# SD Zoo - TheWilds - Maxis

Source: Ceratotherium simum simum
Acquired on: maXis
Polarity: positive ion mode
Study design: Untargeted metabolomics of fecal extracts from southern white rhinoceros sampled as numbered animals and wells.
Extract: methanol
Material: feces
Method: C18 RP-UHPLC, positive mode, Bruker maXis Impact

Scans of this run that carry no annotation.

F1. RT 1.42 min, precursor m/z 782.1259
{"peak_mz": [144.0821, 145.0844, 161.1094, 622.0370, 623.0432], "height": [100, 8, 24, 17, 5]}

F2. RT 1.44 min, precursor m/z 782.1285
{"peak_mz": [144.0816, 145.0863, 161.1096, 622.0260, 623.0327], "height": [100, 14, 12, 16, 4]}

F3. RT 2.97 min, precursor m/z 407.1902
{"peak_mz": [110.0594, 205.0187, 223.0247, 241.0430, 263.0697, 349.1832, 350.1879, 359.0803, 407.1892], "height": [4, 6, 4, 7, 3, 39, 8, 4, 100]}

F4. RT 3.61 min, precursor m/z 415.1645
{"peak_mz": [153.0228, 171.0340, 189.0432, 209.0506, 227.0602, 228.0647, 245.0704, 246.0725, 263.0806, 264.0840, 281.0886, 413.2544, 415.1651], "height": [4, 4, 6, 17, 61, 9, 100, 16, 86, 8, 6, 6, 7]}

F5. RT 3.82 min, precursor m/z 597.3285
{"peak_mz": [163.1151, 267.1165, 269.1348, 345.1794, 346.1784, 353.0953, 369.0720, 467.6743, 470.2680, 471.2623, 472.2470, 473.2490, 595.3184, 597.3267], "height": [6, 6, 8, 52, 8, 8, 5, 6, 22, 11, 100, 34, 6, 85]}

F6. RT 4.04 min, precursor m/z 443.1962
{"peak_mz": [140.0718, 160.0971, 167.0398, 223.0648, 241.0757, 242.0808, 259.0858, 260.0872, 266.1768, 277.0967, 278.0976, 295.1094, 302.1974, 443.1960], "height": [6, 9, 6, 12, 57, 8, 100, 13, 6, 86, 15, 11, 27, 11]}

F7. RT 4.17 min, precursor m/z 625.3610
{"peak_mz": [468.2504, 477.9892, 540.0056, 558.0161, 593.3333, 622.0286, 623.0317], "height": [7, 5, 14, 3, 6, 100, 24]}

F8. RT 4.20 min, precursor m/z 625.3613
{"peak_mz": [393.9699, 468.2508, 475.9949, 477.9878, 540.0075, 558.0140, 593.3298, 622.0290, 623.0321], "height": [3, 7, 4, 4, 13, 4, 5, 100, 25]}

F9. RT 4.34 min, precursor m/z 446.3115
{"peak_mz": [97.0636, 101.0614, 136.0623, 137.0681, 142.0874, 144.1041, 160.0972, 161.1030, 169.1040, 242.1740, 260.1880, 314.1964, 332.2086, 446.3104], "height": [5, 12, 41, 5, 18, 8, 100, 12, 4, 6, 6, 5, 20, 16]}

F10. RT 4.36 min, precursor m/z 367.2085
{"peak_mz": [93.0729, 95.0874, 145.1013, 147.1188, 179.0684, 201.0449, 223.0939, 237.1115, 281.1376, 319.2351, 349.1959, 365.1592, 365.1953, 367.2133], "height": [6, 5, 6, 6, 6, 6, 6, 14, 6, 6, 7, 9, 15, 100]}

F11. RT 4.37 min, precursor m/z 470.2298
{"peak_mz": [138.0565, 158.1187, 159.1214, 165.0572, 269.1379, 289.1554, 311.1453, 317.1521, 323.1938, 345.1446, 346.1493, 347.1570, 455.2279, 468.3299], "height": [4, 18, 7, 5, 4, 6, 6, 6, 5, 100, 28, 7, 4, 6]}

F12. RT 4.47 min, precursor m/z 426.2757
{"peak_mz": [122.0949, 144.1047, 171.0998, 173.1341, 179.0689, 193.0813, 266.1820, 272.1555, 300.1834, 301.1579, 301.1925, 302.1981, 303.1713, 426.2744], "height": [12, 13, 8, 9, 11, 7, 7, 17, 10, 8, 100, 22, 9, 41]}

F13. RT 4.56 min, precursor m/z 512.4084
{"peak_mz": [114.0923, 123.0434, 137.0197, 142.1238, 199.1813, 209.0779, 226.0877, 251.1222, 272.2357, 453.3670, 454.3778, 496.4104, 509.2226, 512.4047], "height": [9, 11, 6, 34, 18, 11, 6, 7, 31, 6, 8, 8, 6, 100]}

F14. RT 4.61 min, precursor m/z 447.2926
{"peak_mz": [109.0637, 133.0636, 136.0626, 161.0572, 161.0966, 165.0580, 192.0706, 253.1238, 265.1045, 281.1092, 331.1623, 447.2937], "height": [2, 2, 17, 2, 2, 2, 2, 2, 2, 3, 2, 100]}

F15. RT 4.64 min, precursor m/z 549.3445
{"peak_mz": [299.1772, 300.1836, 301.1888, 302.1929, 424.2606, 425.2672, 426.2692, 547.3044, 547.3577, 549.3467], "height": [47, 100, 19, 4, 12, 17, 7, 3, 5, 29]}

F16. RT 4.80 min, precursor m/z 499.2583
{"peak_mz": [231.0929, 251.0981, 267.1201, 269.1075, 270.1088, 273.1113, 287.1171, 288.1201, 305.1282, 306.1317, 323.1391, 324.1416, 499.2558], "height": [4, 7, 3, 42, 7, 6, 42, 9, 100, 15, 11, 3, 11]}

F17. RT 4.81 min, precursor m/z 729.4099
{"peak_mz": [137.0594, 197.0798, 269.1052, 275.1298, 287.1147, 305.1268, 306.1288, 323.1404, 441.2047, 499.2601, 500.2561, 501.2601, 517.2678, 555.2224], "height": [5, 7, 12, 6, 18, 66, 5, 8, 5, 100, 25, 6, 5, 4]}

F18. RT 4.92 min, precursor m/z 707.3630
{"peak_mz": [123.0452, 137.0596, 439.1873, 440.1906, 457.1998, 522.2525, 546.2630, 564.2789, 565.2664, 582.2781, 583.2805, 595.3506, 705.4187, 707.3634], "height": [5, 5, 10, 5, 12, 9, 6, 7, 5, 22, 12, 11, 5, 100]}

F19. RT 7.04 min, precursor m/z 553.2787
{"peak_mz": [137.0585, 177.0880, 181.0828, 223.0993, 237.1126, 251.1249, 307.1547, 494.2333, 522.2329, 523.2325, 523.2702, 551.2678, 551.3583, 553.2801], "height": [8, 6, 10, 6, 10, 5, 7, 7, 22, 12, 15, 60, 39, 100]}

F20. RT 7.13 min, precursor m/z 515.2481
{"peak_mz": [109.0673, 137.0591, 177.1635, 179.0681, 179.0994, 237.1124, 251.1301, 253.1049, 267.1117, 283.2670, 311.1525, 479.3171, 513.3173, 513.3525], "height": [47, 65, 48, 60, 44, 100, 53, 51, 55, 51, 47, 55, 90, 88]}

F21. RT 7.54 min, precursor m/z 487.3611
{"peak_mz": [91.0537, 121.1005, 123.0440, 133.1013, 134.1058, 149.0975, 153.0916, 165.0504, 179.0694, 179.1027, 197.0797, 233.1578, 237.1012, 487.3611], "height": [3, 2, 5, 11, 2, 9, 2, 3, 2, 2, 3, 3, 2, 100]}

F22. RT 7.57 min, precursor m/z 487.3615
{"peak_mz": [95.0854, 97.0661, 97.1021, 123.0436, 133.1030, 183.1170, 193.0848, 209.0779, 237.1115, 313.1685, 371.1602, 484.3488, 485.3077, 487.3604], "height": [6, 9, 6, 11, 16, 5, 6, 10, 7, 6, 6, 5, 7, 100]}

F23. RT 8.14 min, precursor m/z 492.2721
{"peak_mz": [123.0425, 137.0560, 139.0738, 173.1185, 197.0784, 203.1285, 209.0796, 211.0962, 218.1537, 219.1615, 249.1087, 291.1569, 467.3487, 489.3250], "height": [12, 5, 4, 4, 5, 5, 5, 4, 100, 12, 4, 4, 7, 6]}

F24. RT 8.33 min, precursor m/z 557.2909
{"peak_mz": [123.0434, 137.0576, 181.0821, 221.1146, 223.0604, 235.1306, 237.1100, 251.1254, 267.1222, 295.1550, 299.0638, 311.1487, 355.0735, 555.3108], "height": [79, 65, 75, 42, 40, 45, 100, 46, 62, 54, 57, 70, 65, 55]}

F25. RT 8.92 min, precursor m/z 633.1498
{"peak_mz": [123.0430, 181.0874, 195.1023, 197.0805, 237.1113, 271.1147, 295.1519, 311.1481, 313.1629, 329.1586, 351.1797, 365.1909, 369.1866, 633.1468], "height": [31, 16, 15, 13, 15, 11, 14, 14, 10, 11, 11, 10, 17, 100]}

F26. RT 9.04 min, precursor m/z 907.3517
{"peak_mz": [123.0414, 137.0596, 175.0328, 179.0720, 211.0877, 251.1350, 283.1156, 295.1512, 329.1566, 381.2011, 409.2301, 425.2159, 499.2913, 907.3478], "height": [14, 7, 7, 5, 9, 6, 7, 6, 5, 7, 5, 5, 6, 100]}

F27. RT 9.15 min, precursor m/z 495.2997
{"peak_mz": [123.0424, 181.0845, 184.8900, 193.0852, 195.0990, 209.0788, 223.0933, 235.1330, 237.1098, 251.1242, 277.1432, 295.1490, 307.1512, 495.3008], "height": [12, 7, 5, 9, 9, 4, 5, 6, 13, 7, 4, 6, 5, 100]}

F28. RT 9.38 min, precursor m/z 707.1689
{"peak_mz": [123.0423, 137.0587, 181.0828, 193.0805, 195.0988, 221.1132, 223.0606, 237.1098, 307.1572, 323.1472, 351.1781, 385.1827, 705.3736, 707.1675], "height": [7, 5, 4, 3, 5, 3, 3, 6, 3, 3, 3, 3, 6, 100]}

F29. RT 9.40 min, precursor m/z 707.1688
{"peak_mz": [123.0421, 137.0579, 193.0844, 195.1014, 197.0780, 209.0835, 237.1091, 251.1205, 269.1376, 285.0145, 323.1439, 369.1883, 705.3707, 707.1686], "height": [9, 6, 4, 5, 6, 4, 6, 4, 4, 5, 5, 5, 5, 100]}

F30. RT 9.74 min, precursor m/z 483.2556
{"peak_mz": [123.0423, 137.0588, 179.0688, 181.0848, 193.0839, 195.0988, 209.0794, 237.1102, 251.1283, 293.1375, 295.1498, 351.1779, 481.2363, 483.2615], "height": [53, 31, 27, 42, 29, 40, 34, 100, 25, 29, 47, 36, 22, 29]}

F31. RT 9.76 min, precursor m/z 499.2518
{"peak_mz": [123.0426, 179.0698, 179.1061, 181.0844, 195.1005, 209.0807, 223.0941, 235.1343, 237.1107, 251.1248, 253.1372, 295.1525, 309.1647, 497.2685], "height": [77, 25, 23, 52, 38, 24, 31, 46, 100, 34, 25, 40, 30, 24]}

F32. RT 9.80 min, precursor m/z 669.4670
{"peak_mz": [123.0418, 137.0569, 181.0830, 195.1004, 209.0779, 235.1339, 237.1102, 253.1048, 295.1499, 311.1461, 323.1485, 329.1558, 351.1794, 669.4650], "height": [11, 9, 5, 6, 10, 5, 13, 6, 7, 9, 7, 6, 5, 100]}

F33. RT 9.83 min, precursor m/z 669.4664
{"peak_mz": [123.0429, 181.0825, 193.0829, 209.0800, 216.9248, 237.1099, 253.1052, 295.1525, 309.1694, 311.1469, 323.1485, 351.1786, 381.1879, 669.4661], "height": [14, 8, 7, 10, 7, 13, 7, 10, 6, 10, 9, 6, 9, 100]}

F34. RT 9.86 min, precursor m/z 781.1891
{"peak_mz": [123.0434, 137.0575, 181.0816, 197.0780, 209.0790, 237.1116, 255.1207, 267.1175, 295.1534, 311.1475, 329.1588, 367.1764, 369.1890, 781.1863], "height": [14, 9, 9, 8, 7, 14, 7, 9, 7, 8, 10, 8, 7, 100]}

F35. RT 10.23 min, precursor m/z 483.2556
{"peak_mz": [123.0425, 137.0582, 179.0680, 181.0835, 193.0836, 195.0998, 209.0774, 223.0930, 235.1306, 237.1103, 251.1241, 295.1504, 481.2453, 483.2553], "height": [69, 35, 38, 51, 32, 43, 37, 41, 38, 100, 30, 65, 27, 47]}

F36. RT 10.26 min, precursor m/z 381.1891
{"peak_mz": [121.0629, 123.0424, 179.0693, 181.0825, 193.0834, 195.1004, 209.0797, 223.0946, 235.1281, 237.1091, 295.1522, 323.1463, 379.1733, 381.1852], "height": [27, 52, 40, 30, 38, 36, 100, 36, 23, 54, 25, 34, 24, 61]}

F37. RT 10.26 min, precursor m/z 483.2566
{"peak_mz": [123.0430, 177.0888, 179.0710, 181.0841, 193.0836, 195.0998, 209.0790, 235.1307, 237.1103, 293.1345, 295.1508, 481.2377, 481.2666, 483.2545], "height": [62, 27, 39, 46, 36, 44, 40, 39, 100, 26, 51, 26, 31, 34]}

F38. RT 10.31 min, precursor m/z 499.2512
{"peak_mz": [123.0426, 137.0586, 179.0671, 181.0842, 193.0844, 195.0999, 197.0777, 223.0946, 235.1311, 237.1113, 251.1269, 255.1210, 295.1539, 497.2752], "height": [72, 35, 28, 46, 25, 47, 25, 31, 31, 100, 37, 29, 41, 25]}

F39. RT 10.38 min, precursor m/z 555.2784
{"peak_mz": [123.0431, 163.0732, 179.0671, 181.0847, 193.0848, 195.0991, 209.0772, 235.1325, 237.1096, 251.1269, 295.1523, 309.1649, 311.1453, 553.2970], "height": [71, 23, 25, 60, 49, 30, 23, 22, 100, 23, 59, 23, 42, 49]}

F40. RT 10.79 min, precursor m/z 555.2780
{"peak_mz": [123.0422, 137.0575, 179.0686, 181.0849, 195.1000, 197.0805, 223.0943, 226.9519, 235.1324, 237.1102, 251.1241, 295.1538, 309.1689, 311.1462], "height": [100, 49, 33, 51, 50, 30, 34, 32, 32, 75, 48, 62, 31, 39]}

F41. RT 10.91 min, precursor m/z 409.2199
{"peak_mz": [123.0422, 177.0907, 179.0687, 179.1050, 181.0827, 195.1002, 209.0792, 223.0931, 237.1093, 238.1119, 291.1563, 351.1790, 407.2090, 409.2170], "height": [24, 26, 68, 19, 20, 22, 19, 25, 100, 17, 17, 23, 20, 44]}

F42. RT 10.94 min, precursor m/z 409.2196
{"peak_mz": [123.0434, 177.0899, 179.0687, 179.1039, 181.0840, 195.0984, 209.0795, 221.1164, 223.0943, 235.0945, 237.1097, 351.1764, 407.2014, 409.2174], "height": [33, 22, 56, 26, 34, 32, 26, 20, 51, 20, 100, 45, 26, 55]}

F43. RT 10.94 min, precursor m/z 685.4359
{"peak_mz": [123.0427, 181.0829, 193.0845, 195.1019, 197.0796, 209.0806, 226.9523, 237.1120, 255.1216, 295.1535, 311.1486, 367.1737, 369.1883, 685.4350], "height": [5, 3, 3, 2, 3, 2, 3, 5, 2, 3, 3, 2, 2, 100]}

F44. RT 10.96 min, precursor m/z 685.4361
{"peak_mz": [123.0427, 137.0573, 181.0836, 195.0990, 197.0786, 209.0808, 237.1086, 267.1230, 311.1457, 323.1466, 325.1616, 329.1562, 369.1925, 685.4354], "height": [2, 3, 2, 2, 3, 2, 4, 2, 3, 2, 2, 2, 2, 100]}

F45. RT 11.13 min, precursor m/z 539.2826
{"peak_mz": [123.0431, 137.0584, 179.0676, 181.0835, 193.0832, 195.0998, 223.0936, 235.1290, 237.1097, 251.1275, 282.2805, 295.1529, 351.1792, 537.2616], "height": [58, 39, 37, 58, 31, 47, 30, 35, 100, 42, 33, 79, 33, 32]}

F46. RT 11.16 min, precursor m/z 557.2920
{"peak_mz": [123.0425, 137.0580, 181.0834, 195.1012, 197.0785, 209.0788, 226.9511, 235.1333, 237.1089, 251.1270, 295.1497, 311.1444, 555.2772, 557.2927], "height": [100, 45, 72, 64, 33, 29, 32, 34, 86, 33, 46, 41, 38, 33]}

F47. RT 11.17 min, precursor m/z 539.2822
{"peak_mz": [123.0425, 137.0576, 179.0675, 181.0847, 193.0835, 195.1012, 209.0800, 235.1320, 237.1107, 251.1242, 282.2796, 293.1377, 295.1523, 539.2834], "height": [69, 33, 29, 41, 31, 62, 28, 58, 100, 37, 60, 39, 69, 34]}

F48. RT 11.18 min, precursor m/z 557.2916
{"peak_mz": [123.0427, 137.0583, 158.9648, 181.0834, 193.0835, 195.1013, 197.0783, 223.0948, 237.1114, 255.1204, 295.1527, 311.1477, 369.1842, 557.2902], "height": [79, 56, 52, 57, 44, 75, 36, 47, 100, 46, 83, 44, 36, 39]}

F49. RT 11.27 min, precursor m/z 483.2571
{"peak_mz": [123.0421, 137.0594, 179.0704, 181.0833, 193.0823, 195.0987, 223.0949, 235.1315, 237.1100, 251.1272, 295.1527, 351.1765, 481.2773, 483.2630], "height": [70, 27, 29, 38, 32, 40, 36, 41, 100, 30, 75, 26, 30, 30]}

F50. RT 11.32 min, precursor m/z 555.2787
{"peak_mz": [123.0427, 137.0573, 158.9639, 181.0846, 193.0829, 195.0997, 197.0795, 226.9517, 237.1110, 251.1263, 295.1516, 311.1462, 553.3000, 555.2838], "height": [93, 33, 39, 57, 33, 56, 34, 35, 100, 42, 65, 44, 40, 46]}

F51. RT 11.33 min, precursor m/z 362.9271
{"peak_mz": [90.9776, 123.0416, 158.9649, 193.0853, 209.0800, 223.0944, 226.9525, 237.1094, 295.1112, 305.1381, 305.2091, 307.1531, 361.1530, 361.2413], "height": [100, 19, 64, 23, 15, 16, 21, 19, 12, 19, 13, 25, 16, 15]}

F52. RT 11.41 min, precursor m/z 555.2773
{"peak_mz": [123.0424, 137.0584, 181.0851, 193.0826, 195.0993, 197.0782, 209.0777, 223.0936, 235.1319, 237.1112, 251.1255, 267.1203, 295.1519, 311.1486], "height": [93, 33, 66, 32, 61, 43, 29, 30, 44, 100, 63, 37, 59, 39]}

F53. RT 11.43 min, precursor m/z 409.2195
{"peak_mz": [123.0424, 177.0869, 179.0686, 179.1056, 181.0837, 195.1000, 209.0790, 223.0944, 237.1105, 295.1540, 349.1602, 351.1761, 407.2037, 409.2152], "height": [35, 16, 62, 23, 15, 25, 15, 46, 100, 19, 16, 25, 16, 26]}

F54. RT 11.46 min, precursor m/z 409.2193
{"peak_mz": [123.0420, 177.0886, 179.0684, 179.1050, 181.0836, 195.0977, 209.0776, 223.0941, 237.1096, 295.1518, 349.1596, 351.1789, 407.2086, 409.2189], "height": [38, 19, 87, 27, 21, 27, 21, 43, 100, 18, 18, 34, 19, 45]}

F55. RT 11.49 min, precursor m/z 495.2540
{"peak_mz": [123.0424, 158.9647, 163.0724, 179.0686, 181.0828, 193.0852, 195.0986, 235.1318, 237.1096, 251.1265, 293.1355, 295.1530, 493.2328, 495.2578], "height": [68, 38, 36, 45, 59, 59, 42, 35, 100, 39, 34, 47, 32, 39]}

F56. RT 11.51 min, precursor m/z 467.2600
{"peak_mz": [123.0430, 137.0580, 163.0722, 181.0826, 193.0857, 195.1002, 209.0769, 223.0934, 235.1334, 237.1110, 295.1535, 409.2191, 465.2474, 467.2605], "height": [59, 29, 26, 35, 26, 47, 46, 29, 49, 100, 57, 26, 53, 46]}

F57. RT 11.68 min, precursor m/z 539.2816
{"peak_mz": [123.0421, 181.0837, 193.0863, 195.0990, 223.0925, 235.1308, 237.1102, 251.1252, 282.2813, 293.1388, 295.1519, 537.2572, 537.2971, 539.2845], "height": [48, 57, 35, 45, 28, 34, 100, 56, 32, 30, 52, 31, 30, 42]}

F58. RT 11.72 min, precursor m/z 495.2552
{"peak_mz": [90.9769, 123.0425, 158.9644, 179.0683, 181.0847, 193.0854, 197.0787, 209.0788, 235.1314, 237.1093, 251.1255, 295.1522, 309.1682, 495.2549], "height": [37, 68, 52, 29, 48, 30, 32, 33, 35, 100, 28, 40, 29, 49]}

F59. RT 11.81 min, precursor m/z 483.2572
{"peak_mz": [123.0422, 137.0578, 179.0688, 181.0845, 193.0833, 195.0996, 209.0781, 223.0950, 235.1325, 237.1094, 293.1345, 295.1515, 351.1818, 483.2556], "height": [78, 27, 42, 38, 27, 44, 30, 38, 33, 100, 25, 66, 22, 26]}

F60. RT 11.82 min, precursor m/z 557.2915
{"peak_mz": [123.0424, 137.0575, 158.9637, 179.0681, 181.0852, 195.1002, 197.0777, 209.0785, 223.0963, 237.1094, 251.1251, 295.1526, 311.1465, 557.2910], "height": [100, 62, 33, 47, 78, 79, 45, 36, 40, 81, 33, 77, 39, 33]}

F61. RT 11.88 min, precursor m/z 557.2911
{"peak_mz": [123.0424, 137.0578, 181.0847, 193.0839, 195.1001, 197.0793, 209.0778, 223.0954, 237.1111, 251.1225, 295.1525, 311.1505, 555.3077, 557.2984], "height": [100, 30, 71, 32, 45, 26, 30, 29, 59, 36, 51, 38, 32, 41]}

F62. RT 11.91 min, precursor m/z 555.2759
{"peak_mz": [123.0412, 179.0683, 181.0839, 193.0837, 195.0989, 197.0772, 209.0782, 223.0970, 235.1300, 237.1106, 251.1256, 295.1527, 311.1464, 553.2983], "height": [68, 35, 53, 36, 49, 38, 28, 35, 32, 100, 33, 50, 35, 34]}

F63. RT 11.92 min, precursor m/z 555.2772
{"peak_mz": [123.0420, 137.0572, 179.0690, 181.0831, 193.0852, 195.0988, 197.0777, 209.0791, 235.1318, 237.1109, 251.1275, 295.1512, 311.1476, 553.2954], "height": [95, 32, 31, 63, 30, 58, 26, 35, 27, 100, 43, 58, 32, 32]}

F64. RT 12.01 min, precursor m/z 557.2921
{"peak_mz": [123.0425, 137.0581, 158.9653, 179.0692, 181.0838, 195.1011, 197.0783, 216.9209, 226.9508, 237.1109, 251.1256, 295.1506, 311.1481, 557.2955], "height": [94, 48, 45, 33, 73, 72, 45, 32, 38, 100, 47, 68, 32, 37]}

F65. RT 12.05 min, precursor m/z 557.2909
{"peak_mz": [123.0424, 158.9648, 181.0840, 193.0832, 195.0997, 197.0788, 226.9512, 237.1101, 251.1252, 295.1526, 309.1662, 311.1449, 555.3061, 557.2919], "height": [100, 33, 72, 42, 47, 45, 32, 86, 30, 61, 31, 35, 39, 39]}
